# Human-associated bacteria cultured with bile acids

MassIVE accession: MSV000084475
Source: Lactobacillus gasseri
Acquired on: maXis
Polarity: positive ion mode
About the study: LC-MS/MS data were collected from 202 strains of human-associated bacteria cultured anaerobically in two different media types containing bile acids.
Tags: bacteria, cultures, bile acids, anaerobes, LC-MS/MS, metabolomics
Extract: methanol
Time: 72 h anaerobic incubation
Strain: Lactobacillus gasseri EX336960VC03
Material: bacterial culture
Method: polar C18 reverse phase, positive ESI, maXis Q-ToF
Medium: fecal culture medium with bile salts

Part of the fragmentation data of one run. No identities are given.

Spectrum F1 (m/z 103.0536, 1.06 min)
+++ over 40%: 77.038
++ 10 to 40%: 95.049,103.053
+ up to 10%: 76.028,78.041,81.033,82.978,101.038

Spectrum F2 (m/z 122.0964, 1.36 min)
+++ over 40%: 77.037,79.054,103.053,105.069
++ 10 to 40%: 80.057,95.049,102.047,105.044,106.046,106.073
+ up to 10%: 78.043,78.931,78.981,83.936,96.047,107.076,109.943,120.082

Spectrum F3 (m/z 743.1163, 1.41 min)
+++ over 40%: 105.070,622.027
++ 10 to 40%: 106.073,122.097,558.020,623.026
+ up to 10%: 84.079,249.086,280.029,307.099,381.146,472.562,515.190,540.021,554.605,558.276,605.607,695.137

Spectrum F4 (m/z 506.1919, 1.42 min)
+++ over 40%: 86.059,318.130
++ 10 to 40%: 84.045,87.047,113.069,136.077,143.082,148.062,171.078,205.084,213.086,237.090,242.113,243.114,319.135,320.134,337.874,425.183

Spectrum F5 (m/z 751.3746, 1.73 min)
+++ over 40%: 301.192,751.373
++ 10 to 40%: 86.061,155.083,228.075,244.157,283.090,352.165,395.660,397.101,408.191,425.099,436.225,543.994,575.557,614.491,619.046,622.048

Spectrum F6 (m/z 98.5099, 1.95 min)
+++ over 40%: 80.974

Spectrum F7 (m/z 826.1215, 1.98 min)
+++ over 40%: 188.071,622.030
++ 10 to 40%: 205.099,623.032
+ up to 10%: 146.056,159.094,189.070,206.101,431.946,624.038

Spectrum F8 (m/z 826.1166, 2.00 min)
+++ over 40%: 622.028
++ 10 to 40%: 188.071,205.098,623.029
+ up to 10%: 146.059,189.073,206.106,540.004,624.032

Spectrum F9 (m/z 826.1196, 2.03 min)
+++ over 40%: 622.028
++ 10 to 40%: 188.070,205.097,623.033
+ up to 10%: 146.058,189.072,540.003,624.021

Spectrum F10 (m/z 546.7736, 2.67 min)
+++ over 40%: 188.071
++ 10 to 40%: 86.098,104.054,129.102,159.090,189.077,205.098,206.097,211.146,216.110
+ up to 10%: 130.106,146.061,166.098,187.075,246.149,286.138,318.183,433.213

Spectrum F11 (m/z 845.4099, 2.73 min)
+++ over 40%: 845.411
++ 10 to 40%: 183.148,188.075,211.144,415.232,416.234,422.211,535.293
+ up to 10%: 184.158,185.157,203.096,205.099,284.124,366.197,462.246,743.411,743.851,744.363

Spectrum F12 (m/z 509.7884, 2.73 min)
+++ over 40%: 86.095
++ 10 to 40%: 86.022,104.054,228.134,229.157,244.093,245.098,273.187,281.023,322.183,323.086,323.187,357.174,380.979,390.201,409.169,435.266,454.193

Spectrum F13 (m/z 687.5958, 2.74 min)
+++ over 40%: 120.080,219.149
++ 10 to 40%: 86.095,129.103,141.105,169.096,186.129,217.137,220.153,226.121,227.102,245.126,247.142,273.120,318.183,326.166,340.199,580.317

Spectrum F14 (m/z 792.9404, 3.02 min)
+++ over 40%: 792.943
++ 10 to 40%: 104.051,129.103,198.123,199.110,205.095,231.100,311.176,355.153,408.183,455.235,567.314,625.646,679.882,732.310,736.385,736.918,790.403

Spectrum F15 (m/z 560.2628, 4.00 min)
+++ over 40%: 560.267
++ 10 to 40%: 86.099,241.059,353.915,385.902,403.333,450.922,465.260,483.552,532.116
+ up to 10%: 229.051,299.000,314.883,318.113,356.850,425.992,438.772,518.193

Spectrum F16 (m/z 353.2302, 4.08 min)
+++ over 40%: 353.230
++ 10 to 40%: 132.080,141.095,145.100,146.107,187.036,187.139,187.183,196.981,239.033,264.139,269.107,305.905,309.041,351.183
+ up to 10%: 191.026,227.145,265.145

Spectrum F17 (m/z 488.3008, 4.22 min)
+++ over 40%: 488.302
++ 10 to 40%: 80.047,139.108,240.906,244.048,273.987,315.104,405.846,471.283
+ up to 10%: 143.122,155.010,213.042,214.160,402.936,413.168,417.494,454.187,470.293

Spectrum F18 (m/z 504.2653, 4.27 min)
+++ over 40%: 504.262
++ 10 to 40%: 486.253
+ up to 10%: 190.123,253.042,267.003,290.097,313.274,316.828,332.867,365.876,367.049,372.786,381.822,390.030,405.493,413.041,442.255,480.240

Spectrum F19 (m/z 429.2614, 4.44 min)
+++ over 40%: 429.264
++ 10 to 40%: 97.991,159.012,173.139,192.015,211.069,245.124,295.197,361.240,405.218,418.936
+ up to 10%: 197.072,238.967,296.883,303.371,316.081,343.349,372.236

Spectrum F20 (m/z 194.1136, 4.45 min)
+++ over 40%: 107.049,135.044
++ 10 to 40%: 111.942,136.000,194.116
+ up to 10%: 84.943,96.950,99.006,120.083,131.921,133.029,136.043,136.928,136.959,141.950,144.015,149.085,178.989

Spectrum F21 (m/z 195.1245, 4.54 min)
+++ over 40%: 107.047,135.042
++ 10 to 40%: 84.960,136.056
+ up to 10%: 91.051,92.900,98.061,108.053,113.938,120.978,123.091,125.063,137.964,162.898,169.029,170.914,188.977,192.883

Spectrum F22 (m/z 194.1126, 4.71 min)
+++ over 40%: 107.048,135.044
+ up to 10%: 80.989,91.056,107.006,118.923,128.986,131.948,132.883,136.049,137.158,147.012,148.052,152.931,162.980,180.121,188.925,188.970

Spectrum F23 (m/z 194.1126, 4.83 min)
+++ over 40%: 107.048,135.044
++ 10 to 40%: 83.958,150.899
+ up to 10%: 90.902,105.002,108.051,118.924,119.063,121.046,127.941,134.889,136.047,136.934,137.950,156.953,170.917,188.920

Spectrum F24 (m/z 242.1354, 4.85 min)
+++ over 40%: 224.123
++ 10 to 40%: 84.957,97.970,107.086,123.039,128.040,135.121,143.061,169.072,170.076,175.027,181.091,197.131,198.089,205.107,211.136,218.035,233.128

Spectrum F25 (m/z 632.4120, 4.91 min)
+++ over 40%: 355.265
++ 10 to 40%: 356.266,373.276,431.277,447.247,465.254,466.260
+ up to 10%: 247.167,337.254,374.279,410.256,410.768,419.266,428.270,429.226,432.282,448.244,483.266

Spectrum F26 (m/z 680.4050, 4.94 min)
+++ over 40%: 355.265
++ 10 to 40%: 356.266,373.273
+ up to 10%: 313.876,328.120,337.258,368.674,374.276,410.763,447.245,456.742,465.255,483.260,607.383,623.401,632.403,632.905,651.379

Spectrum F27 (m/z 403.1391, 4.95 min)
+++ over 40%: 373.092,403.141
++ 10 to 40%: 149.092,209.142,214.113,301.059,327.083,345.103,355.082,357.069,374.097,376.099
+ up to 10%: 117.964,149.987,183.030,245.193,347.250,369.106

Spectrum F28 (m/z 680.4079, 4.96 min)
+++ over 40%: 355.263
++ 10 to 40%: 356.269,373.273,410.265,465.250,483.262,545.217
+ up to 10%: 159.115,428.264,431.278,447.239,448.238,477.257,587.903,614.402,632.424,632.916,651.883

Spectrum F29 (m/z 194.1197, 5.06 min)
+++ over 40%: 135.044
++ 10 to 40%: 107.048,136.045
+ up to 10%: 79.055,91.964,108.080,114.962,118.954,128.062,132.902,136.932,140.953,154.073,188.980

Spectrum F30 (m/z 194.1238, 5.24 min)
+++ over 40%: 107.049,135.043
+ up to 10%: 82.931,85.944,108.057,110.980,112.954,115.956,118.906,125.956,132.981,140.016,151.057,170.019,183.910

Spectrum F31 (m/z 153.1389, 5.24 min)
+++ over 40%: 153.140
++ 10 to 40%: 79.054,96.082,125.111
+ up to 10%: 82.050,85.943,92.901,98.059,98.080,115.054,123.007,123.098,130.966,134.938,137.022

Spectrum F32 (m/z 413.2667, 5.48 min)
+++ over 40%: 413.269
++ 10 to 40%: 97.972,118.990,135.116,281.899,306.779,393.246
+ up to 10%: 107.083,115.958,285.005,306.889,313.204,320.398,320.856,330.396,347.859,371.029,398.962

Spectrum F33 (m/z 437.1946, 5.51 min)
+++ over 40%: 437.196
++ 10 to 40%: 176.990,206.039,304.867
+ up to 10%: 110.058,112.994,118.001,139.884,170.947,179.033,192.926,241.097,253.136,283.838,298.868,312.329,339.792,354.868

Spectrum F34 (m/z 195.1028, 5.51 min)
+++ over 40%: 107.049,135.043
++ 10 to 40%: 84.958,136.049,154.938,176.935
+ up to 10%: 76.928,98.060,105.074,118.918,121.025,123.958,127.086,141.954,142.996,149.116,167.074,170.912

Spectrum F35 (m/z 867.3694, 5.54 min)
+++ over 40%: 453.168
++ 10 to 40%: 454.167,455.170
+ up to 10%: 195.120,315.165,381.179,437.196,443.077,456.166,458.460,490.148,562.979,563.747,644.019,712.847,754.967,758.280,774.373

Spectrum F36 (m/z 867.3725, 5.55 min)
+++ over 40%: 453.167
++ 10 to 40%: 437.197,454.173
+ up to 10%: 126.056,155.080,162.057,292.966,450.909,455.173,473.974,485.430,572.823,654.989,701.218,718.054,726.671,790.781,796.025

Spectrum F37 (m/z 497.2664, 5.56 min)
+++ over 40%: 437.194
++ 10 to 40%: 98.976,124.990,174.972,183.103,227.066,248.943,256.938,305.854,338.979,363.051,364.986,369.212,370.857,385.995,402.996,438.198,495.312

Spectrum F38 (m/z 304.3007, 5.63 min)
+++ over 40%: 91.054,212.237,304.297
++ 10 to 40%: 92.059,109.033,141.974,213.243,257.967
+ up to 10%: 99.984,124.996,132.969,134.103,136.932,149.978,168.865,191.065,217.036,272.894

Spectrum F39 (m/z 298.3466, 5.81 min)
+++ over 40%: 186.222,298.349
++ 10 to 40%: 83.085,133.967
+ up to 10%: 84.958,98.985,113.971,158.928,161.970,170.994,187.227,199.109,216.860,216.953,232.093,252.856,262.894,272.118

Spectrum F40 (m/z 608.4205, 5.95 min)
+++ over 40%: 357.279
++ 10 to 40%: 358.282,431.248,449.259,467.269
+ up to 10%: 215.178,243.213,247.172,339.267,359.290,394.263,403.266,412.773,432.251,450.265,468.270,590.416,608.424

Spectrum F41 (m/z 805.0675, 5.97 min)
+++ over 40%: 415.282
++ 10 to 40%: 416.286,433.293
+ up to 10%: 357.280,434.297,608.421,608.922,609.425

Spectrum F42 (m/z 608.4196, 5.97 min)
+++ over 40%: 357.279
++ 10 to 40%: 358.282,431.243,449.259,467.267
+ up to 10%: 181.124,195.135,201.164,261.188,339.267,359.286,394.261,403.268,403.771,421.276,432.257,450.260,468.270

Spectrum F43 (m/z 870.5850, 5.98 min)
+++ over 40%: 337.274,460.282,478.293
++ 10 to 40%: 263.238,338.276,446.176,461.290,473.243,474.248,475.219,476.248,479.294
+ up to 10%: 82.942,184.077,215.178,216.066,306.293,464.189

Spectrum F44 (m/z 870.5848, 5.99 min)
+++ over 40%: 337.272,475.241,478.291
++ 10 to 40%: 338.281,449.257,460.288,473.240,479.299
+ up to 10%: 216.066,306.281,357.281,437.260,449.198,461.291,474.244,480.293,483.221,526.762

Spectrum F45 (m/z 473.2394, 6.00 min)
+++ over 40%: 415.281,416.288,431.244,433.288,449.254
++ 10 to 40%: 80.947,82.948,337.276,395.223,413.231,414.234,432.251,437.274,439.252,450.245,467.257,468.274,473.238

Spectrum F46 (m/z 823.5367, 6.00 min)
+++ over 40%: 823.540
++ 10 to 40%: 431.259,467.272,627.388,627.896
+ up to 10%: 415.280,433.252,437.193,437.261,449.264,450.266,627.572,628.319,629.393,638.400,651.361,678.383,683.346

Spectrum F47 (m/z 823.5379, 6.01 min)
+++ over 40%: 823.542
++ 10 to 40%: 431.251,449.260,467.268
+ up to 10%: 177.002,413.246,415.286,432.275,437.263,450.265,467.894,493.285,545.851,574.845,627.393,627.896,628.305,628.401

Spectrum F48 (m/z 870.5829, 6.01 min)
+++ over 40%: 474.247,475.238,475.787,476.296
++ 10 to 40%: 103.060,184.078,337.269,357.270,422.146,429.209,437.263,465.181,465.760,476.205,476.800,502.334,520.337,700.843

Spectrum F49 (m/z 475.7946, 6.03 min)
+++ over 40%: 104.109,280.149,431.250,449.258,450.261
++ 10 to 40%: 80.948,82.947,184.077,240.098,289.153,337.202,337.273,413.237,415.285,416.281,432.248,437.265,467.268

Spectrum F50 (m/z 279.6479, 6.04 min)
+++ over 40%: 184.074
++ 10 to 40%: 81.068,86.095,104.107,112.991,125.000,131.000,136.934,162.943,165.058,167.044,180.962,185.079,198.968,210.969,234.141,236.983,240.101

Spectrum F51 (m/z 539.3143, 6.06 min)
+++ over 40%: 104.106,483.247
++ 10 to 40%: 146.983,337.273,484.252
+ up to 10%: 86.098,105.109,184.072,228.999,249.093,331.138,364.903,412.196,449.254,473.204,496.266,502.328,539.311

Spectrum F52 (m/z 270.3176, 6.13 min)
+++ over 40%: 270.315
++ 10 to 40%: 186.222
+ up to 10%: 85.100,86.061,98.959,102.971,125.001,139.029,142.940,149.095,153.054,171.014,187.922,204.128,209.069,224.137,233.062,242.243

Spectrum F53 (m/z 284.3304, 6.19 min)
+++ over 40%: 284.334
++ 10 to 40%: 116.982,146.048,168.136,186.904,244.904,245.080,256.883
+ up to 10%: 107.087,111.079,155.106,208.928,209.194,213.932,218.024,220.906,234.935,250.117

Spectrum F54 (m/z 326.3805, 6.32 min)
+++ over 40%: 326.378
++ 10 to 40%: 186.221,254.206
+ up to 10%: 90.981,127.077,146.975,152.993,168.043,175.031,181.092,183.033,208.965,233.906,239.887,279.231,279.896,301.086,306.168

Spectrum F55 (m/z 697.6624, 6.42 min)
+++ over 40%: 360.325,361.326
++ 10 to 40%: 440.946,577.208,664.272
+ up to 10%: 119.007,191.043,220.936,226.953,235.132,275.143,328.897,337.145,385.164,446.093,459.243,562.647,616.966

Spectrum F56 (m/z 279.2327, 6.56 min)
+++ over 40%: 149.023
++ 10 to 40%: 81.068,147.118,163.080,173.138,177.162,192.095,206.104,266.999
+ up to 10%: 84.068,145.102,146.016,154.965,191.082,210.927,216.918,220.057,235.168

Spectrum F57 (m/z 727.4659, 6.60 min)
+++ over 40%: 184.071,727.464
++ 10 to 40%: 86.098,133.974,141.121,191.030,222.874,252.879,277.000,284.928,319.226,397.961,415.163,468.245,481.259,667.490
+ up to 10%: 164.890,393.981

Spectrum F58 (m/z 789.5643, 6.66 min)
+++ over 40%: 184.075,789.564
+ up to 10%: 76.932,86.095,125.000,160.008,164.927,185.074,186.896,282.971,303.164,416.976,437.254,466.140,468.998,469.170,785.639,786.512

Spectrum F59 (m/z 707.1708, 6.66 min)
+++ over 40%: 184.073
++ 10 to 40%: 707.172
+ up to 10%: 86.097,133.064,148.033,162.905,165.161,185.085,239.165,265.134,296.999,301.053,342.021,432.195,459.098,614.003,615.125,647.899

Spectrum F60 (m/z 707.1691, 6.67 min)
+++ over 40%: 184.073,707.171
++ 10 to 40%: 124.997
+ up to 10%: 142.970,184.889,185.068,186.075,299.056,311.292,356.064,357.065,361.028,363.846,505.257,514.349,527.292,611.078,690.901

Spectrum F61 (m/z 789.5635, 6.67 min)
+++ over 40%: 184.073,789.562
++ 10 to 40%: 86.093
+ up to 10%: 142.951,151.072,158.963,175.131,279.224,301.181,322.862,342.775,368.254,467.300,473.273,478.223,767.112,772.562,786.751

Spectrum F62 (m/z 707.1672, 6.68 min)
+++ over 40%: 184.074,707.172
++ 10 to 40%: 185.078
+ up to 10%: 86.097,185.114,186.075,192.080,295.169,315.193,331.217,343.139,343.222,346.797,403.287,431.232,550.428,637.394,698.781

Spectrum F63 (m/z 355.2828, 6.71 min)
+++ over 40%: 355.281
++ 10 to 40%: 95.082,101.042,131.052
+ up to 10%: 78.983,82.946,105.072,108.089,114.043,119.050,123.118,129.053,133.068,147.120,169.068,239.134,250.188,333.288

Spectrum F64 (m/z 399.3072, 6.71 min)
+++ over 40%: 399.308
++ 10 to 40%: 191.962,197.187,252.269,262.257,298.272
+ up to 10%: 85.082,119.957,132.985,150.128,169.855,184.076,195.145,201.004,247.785,299.279,355.223,357.294

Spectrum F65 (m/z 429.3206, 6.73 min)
+++ over 40%: 429.320
++ 10 to 40%: 90.978
+ up to 10%: 111.117,164.932,182.892,184.073,215.066,236.039,242.101,252.096,311.299,343.025,377.298,390.258,410.285,425.084,427.128,427.327

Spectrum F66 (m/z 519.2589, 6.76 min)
+++ over 40%: 519.260
++ 10 to 40%: 104.107,184.080,307.106,363.169,364.168,517.330,517.374
+ up to 10%: 169.047,186.949,207.912,223.968,227.022,249.100,308.101,319.183,371.074,371.325

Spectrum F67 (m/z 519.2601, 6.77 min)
+++ over 40%: 519.262
++ 10 to 40%: 517.378
+ up to 10%: 80.948,175.004,204.925,242.928,260.985,270.319,303.229,308.099,318.209,325.222,361.341,379.262,437.205,477.207,516.365,517.242

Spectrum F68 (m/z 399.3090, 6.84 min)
+++ over 40%: 399.305
++ 10 to 40%: 97.102,113.064,175.014,184.892,371.191
+ up to 10%: 83.086,121.064,139.072,163.031,175.909,185.046,209.077,213.056,247.905,249.917,262.259,264.266

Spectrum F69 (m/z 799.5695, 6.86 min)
+++ over 40%: 184.072,355.263
++ 10 to 40%: 356.266,727.530
+ up to 10%: 86.095,241.160,259.166,263.858,282.818,319.253,357.275,373.270,461.283,709.518,711.534,719.965,746.543,797.014

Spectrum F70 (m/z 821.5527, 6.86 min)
+++ over 40%: 184.074,821.551
+ up to 10%: 124.999,185.079,204.089,278.011,305.977,311.805,311.910,343.218,346.792,487.221,531.581,597.669,688.621,728.056,766.573,818.660

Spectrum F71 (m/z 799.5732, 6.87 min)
+++ over 40%: 355.263
++ 10 to 40%: 184.075,356.269
+ up to 10%: 86.097,337.251,338.256,353.247,355.221,357.281,373.273,374.281,388.869,456.834,472.100,711.515,727.542,728.527,745.525

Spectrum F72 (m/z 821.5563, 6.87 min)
+++ over 40%: 184.074,821.551
++ 10 to 40%: 766.577
+ up to 10%: 128.953,140.066,185.074,271.121,335.994,414.269,431.283,432.317,436.051,437.154,487.168,640.614,691.323,741.554,819.286

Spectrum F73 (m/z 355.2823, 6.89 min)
+++ over 40%: 355.285
++ 10 to 40%: 80.948,83.086,90.979,91.019,101.040,102.090,105.038,107.087,113.098,119.088,133.071,135.071,144.137,160.126,161.131,189.162,218.922

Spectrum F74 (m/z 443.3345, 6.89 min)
+++ over 40%: 443.340
++ 10 to 40%: 164.047,197.110,200.058,208.939,255.218,295.143,373.171,377.149,422.308,441.313
+ up to 10%: 90.976,184.883,188.994,239.232,326.826,340.308,385.939
